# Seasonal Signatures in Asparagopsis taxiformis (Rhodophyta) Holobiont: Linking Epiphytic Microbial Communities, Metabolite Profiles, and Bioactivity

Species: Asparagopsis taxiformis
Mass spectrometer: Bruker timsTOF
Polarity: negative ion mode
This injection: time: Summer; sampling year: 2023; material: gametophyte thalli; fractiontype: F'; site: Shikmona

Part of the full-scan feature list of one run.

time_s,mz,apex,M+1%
388,354.9015,2.9e3,-
388,516.6963,2.5e3,-
388,498.6508,2.4e3,-
388,768.4284,2.3e3,-
388,552.6621,2.1e3,-
388,338.8339,1.9e3,-
388,444.8117,1.7e3,-
388,564.5974,1.7e3,-
388,611.0136,1.6e3,-
388,376.0225,1.5e3,-
388,530.6772,1.5e3,-
388,284.9726,1.4e3,-
389,766.4273,5.8e3,-
389,574.7385,4.4e3,-
389,664.6125,3.2e3,-
389,662.6142,2.9e3,-
389,634.5178,2.9e3,-
389,490.7811,2.8e3,-
389,162.9014,1.8e3,-
389,446.8087,1.8e3,-
389,666.6103,1.8e3,-
389,604.5930,1.6e3,-
391,475.9572,5.3e3,-
391,566.7436,4.0e3,-
391,844.3530,3.4e3,-
391,422.8368,3.2e3,-
391,576.7367,3.1e3,-
391,292.8143,3.0e3,-
391,290.8163,2.9e3,-
391,572.7409,2.8e3,-
391,477.9554,2.5e3,-
391,473.9591,2.5e3,-
391,630.6585,2.2e3,-
391,660.6163,2.0e3,-
391,842.3527,1.9e3,-
391,564.7470,1.9e3,-
391,704.6474,1.9e3,-
391,628.6601,1.7e3,-
391,378.0197,1.5e3,-
391,710.5836,1.5e3,-
